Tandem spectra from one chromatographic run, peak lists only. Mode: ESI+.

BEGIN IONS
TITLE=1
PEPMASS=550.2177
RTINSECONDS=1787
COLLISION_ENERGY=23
85.9009 868
94.0021 810
151.8908 932
172.9899 865
206.9275 892
245.2480 926
257.0234 867
272.2677 906
345.4162 871
385.1154 961
388.4329 896
415.0312 905
429.6506 999
445.1445 849
452.7682 865
END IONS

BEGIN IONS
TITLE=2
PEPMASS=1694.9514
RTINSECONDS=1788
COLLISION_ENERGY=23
191.8381 994
203.8597 827
209.2778 840
220.2784 917
228.0448 999
246.0436 861
249.7096 915
399.7835 947
1274.4749 899
END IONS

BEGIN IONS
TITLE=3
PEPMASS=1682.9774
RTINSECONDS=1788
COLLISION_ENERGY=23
231.1739 793
282.7452 733
292.2131 727
365.3188 999
484.6836 959
754.0205 863
771.9009 905
END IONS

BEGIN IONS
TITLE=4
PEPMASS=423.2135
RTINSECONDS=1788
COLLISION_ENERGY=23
55.0469 72
108.8980 82
297.0823 88
304.8231 97
423.2140 999
END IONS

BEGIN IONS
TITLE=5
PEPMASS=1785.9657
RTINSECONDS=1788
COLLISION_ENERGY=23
167.8286 887
171.9766 914
177.9545 856
180.0786 999
301.8557 952
526.1677 854
578.7859 792
END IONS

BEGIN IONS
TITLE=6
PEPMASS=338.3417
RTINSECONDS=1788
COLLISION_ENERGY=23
109.9527 355
133.9888 345
143.8357 379
177.0558 326
177.1619 353
202.0656 660
207.9369 366
338.3418 999
END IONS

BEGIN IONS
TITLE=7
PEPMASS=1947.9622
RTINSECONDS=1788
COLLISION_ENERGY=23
191.2438 797
328.4399 938
405.8113 796
449.5579 821
462.8263 999
506.6485 843
836.9319 952
1600.1958 924
1794.1342 877
END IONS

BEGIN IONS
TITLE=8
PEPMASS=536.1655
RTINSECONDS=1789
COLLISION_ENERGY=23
208.1917 174
274.9466 213
281.0507 220
299.0614 999
415.0367 360
END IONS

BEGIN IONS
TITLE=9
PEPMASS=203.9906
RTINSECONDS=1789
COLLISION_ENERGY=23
60.9741 118
72.9745 139
108.1138 117
137.9218 131
188.1473 142
203.9906 999
END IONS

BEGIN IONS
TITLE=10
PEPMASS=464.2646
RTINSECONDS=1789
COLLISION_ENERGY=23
88.9783 826
112.0643 881
200.9210 953
270.1901 951
344.0689 820
412.8901 999
443.3390 836
END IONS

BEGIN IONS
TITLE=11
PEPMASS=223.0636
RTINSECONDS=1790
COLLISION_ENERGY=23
76.0296 170
78.8794 149
88.8958 164
223.0635 999
END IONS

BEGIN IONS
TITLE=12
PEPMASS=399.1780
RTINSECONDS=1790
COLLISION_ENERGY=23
105.1315 23
119.9633 21
341.9226 23
370.8860 22
399.1777 999
END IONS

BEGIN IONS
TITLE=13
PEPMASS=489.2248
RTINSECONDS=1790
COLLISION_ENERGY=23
57.9595 70
83.0815 66
156.0670 67
217.1953 69
328.1978 74
335.9689 68
489.2253 999
END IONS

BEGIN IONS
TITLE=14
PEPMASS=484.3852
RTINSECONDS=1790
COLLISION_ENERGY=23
88.0444 797
150.9334 999
245.8511 812
439.6753 774
END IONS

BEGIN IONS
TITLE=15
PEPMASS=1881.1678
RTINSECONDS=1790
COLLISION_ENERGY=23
192.6600 700
223.5615 837
448.4665 925
658.7087 829
708.7259 790
1247.4058 999
END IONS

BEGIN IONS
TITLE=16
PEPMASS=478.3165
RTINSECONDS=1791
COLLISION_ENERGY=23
51.9698 959
74.8967 999
154.9692 833
244.1017 873
END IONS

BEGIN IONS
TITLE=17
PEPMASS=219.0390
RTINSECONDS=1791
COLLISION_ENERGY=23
57.9374 309
90.0125 283
90.8753 338
219.0394 999
END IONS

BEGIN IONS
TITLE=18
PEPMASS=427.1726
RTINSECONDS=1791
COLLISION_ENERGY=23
151.1529 226
262.2407 221
325.3818 182
352.4163 178
361.9192 194
384.3773 211
397.2267 211
427.1733 999
END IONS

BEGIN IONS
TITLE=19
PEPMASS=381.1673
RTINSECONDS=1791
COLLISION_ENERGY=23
59.0355 63
71.9911 68
120.9336 66
135.1407 64
216.7665 61
256.9223 69
381.1676 999
END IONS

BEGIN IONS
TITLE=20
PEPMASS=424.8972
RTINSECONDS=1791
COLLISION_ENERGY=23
134.1349 999
141.8152 890
207.1353 946
335.6778 833
END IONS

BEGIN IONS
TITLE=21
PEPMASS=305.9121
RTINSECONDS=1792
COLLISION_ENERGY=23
54.4078 921
66.8077 999
79.2730 896
103.3183 898
104.8983 891
118.4224 870
120.5396 841
122.6820 839
END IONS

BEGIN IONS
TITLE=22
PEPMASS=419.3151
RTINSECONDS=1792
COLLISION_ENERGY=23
67.0727 999
73.9519 868
157.1435 937
293.0778 946
350.2787 975
363.8243 958
375.2432 930
414.3606 966
END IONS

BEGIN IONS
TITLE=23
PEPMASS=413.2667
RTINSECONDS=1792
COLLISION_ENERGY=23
68.9174 179
78.9055 165
234.0212 180
239.7778 186
413.2662 999
END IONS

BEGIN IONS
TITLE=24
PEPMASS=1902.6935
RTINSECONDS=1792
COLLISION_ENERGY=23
184.9280 933
188.9981 850
198.7169 940
229.6872 878
270.6568 989
375.7980 902
475.1946 910
496.6845 942
923.1832 999
1216.6382 966
1435.6056 991
END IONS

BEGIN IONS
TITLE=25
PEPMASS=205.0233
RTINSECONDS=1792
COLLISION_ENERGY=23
84.9510 91
88.9780 171
116.9815 79
205.0231 999
END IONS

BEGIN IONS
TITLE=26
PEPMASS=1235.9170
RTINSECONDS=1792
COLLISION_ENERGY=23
134.8485 478
138.9988 499
164.1800 509
202.0658 759
202.0888 999
409.2142 491
716.7780 489
1028.6711 603
END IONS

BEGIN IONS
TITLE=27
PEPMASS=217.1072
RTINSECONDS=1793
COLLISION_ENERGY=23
50.9604 176
77.0869 199
87.9813 178
108.8435 175
121.1144 192
142.1574 182
155.0704 217
161.1090 185
217.1063 999
END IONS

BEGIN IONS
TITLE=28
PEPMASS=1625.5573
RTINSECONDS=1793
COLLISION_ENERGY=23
229.3428 798
235.0083 777
254.5623 853
404.1276 806
895.3073 909
927.0994 866
1125.2765 999
1575.4480 987
END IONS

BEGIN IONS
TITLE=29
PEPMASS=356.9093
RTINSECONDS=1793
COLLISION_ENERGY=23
54.0302 746
56.0742 719
61.9212 707
99.0778 778
114.9314 696
118.0020 864
168.8385 773
275.7118 842
287.0071 999
310.8920 900
END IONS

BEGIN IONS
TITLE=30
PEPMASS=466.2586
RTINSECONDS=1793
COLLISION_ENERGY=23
88.0048 532
90.9983 495
139.9917 564
202.0659 999
210.9788 549
276.8423 554
END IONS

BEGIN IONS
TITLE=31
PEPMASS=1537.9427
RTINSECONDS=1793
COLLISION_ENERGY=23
173.0282 643
175.4492 568
202.0889 999
208.6361 531
250.3201 516
293.8578 587
328.2585 611
380.1102 619
389.7269 554
423.9429 583
430.3002 713
448.0340 548
469.5726 646
536.4164 729
END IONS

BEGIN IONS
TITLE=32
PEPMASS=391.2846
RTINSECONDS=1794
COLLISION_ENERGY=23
95.9215 634
195.8577 634
202.0656 999
230.2045 593
295.3176 575
366.3979 860
END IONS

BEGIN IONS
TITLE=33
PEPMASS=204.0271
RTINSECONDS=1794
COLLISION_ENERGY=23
170.8853 115
184.7805 120
204.0269 999
END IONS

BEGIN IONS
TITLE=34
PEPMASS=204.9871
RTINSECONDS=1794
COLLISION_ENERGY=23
50.0153 87
88.9782 126
101.1354 85
109.8815 89
178.9296 97
181.9984 82
204.9872 999
END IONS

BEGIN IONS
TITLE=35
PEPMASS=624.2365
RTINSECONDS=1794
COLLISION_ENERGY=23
295.1022 846
443.1442 868
468.9627 811
495.9026 831
506.7852 999
END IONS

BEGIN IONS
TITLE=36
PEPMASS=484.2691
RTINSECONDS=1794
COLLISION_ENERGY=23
111.0548 363
147.1243 323
178.8023 379
192.9380 329
410.7495 345
484.2750 999
END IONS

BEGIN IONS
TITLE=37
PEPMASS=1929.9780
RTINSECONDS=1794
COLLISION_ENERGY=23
152.2965 767
167.7116 737
194.3198 832
301.9680 908
392.1137 999
489.3985 833
721.8178 838
744.2877 850
1332.1989 924
END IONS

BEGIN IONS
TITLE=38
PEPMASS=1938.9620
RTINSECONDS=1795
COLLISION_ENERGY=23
163.2068 975
170.8114 815
208.0142 908
223.7204 936
385.9864 898
558.9338 858
585.7778 875
651.0442 824
734.4034 919
751.4311 999
852.1868 862
865.6320 878
1104.2662 863
1247.1195 940
END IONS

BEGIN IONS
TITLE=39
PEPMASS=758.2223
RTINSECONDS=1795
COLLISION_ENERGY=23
149.0450 103
167.0558 148
178.8061 54
195.7795 67
221.0842 132
225.0426 100
239.0949 228
281.0506 350
295.1035 70
299.0618 999
300.0616 70
341.0192 73
355.0701 371
359.0283 447
415.0357 447
429.0886 660
503.1068 500
758.2227 98
END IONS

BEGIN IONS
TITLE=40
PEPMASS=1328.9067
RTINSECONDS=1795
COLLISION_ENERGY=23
221.9668 825
339.8200 908
390.0927 919
461.1653 883
476.0228 958
689.7175 999
END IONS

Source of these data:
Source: Homo sapiens
Mass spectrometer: Thermo Orbitrap Exploris 240
Preparation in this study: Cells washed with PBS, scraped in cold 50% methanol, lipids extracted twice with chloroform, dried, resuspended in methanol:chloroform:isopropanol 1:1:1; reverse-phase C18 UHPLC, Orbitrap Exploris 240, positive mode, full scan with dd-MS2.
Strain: HFF-hTERT fibroblasts
Material: cultured fibroblast cells
Time: 72 hours post infection
Treatment: mock infection
Dataset: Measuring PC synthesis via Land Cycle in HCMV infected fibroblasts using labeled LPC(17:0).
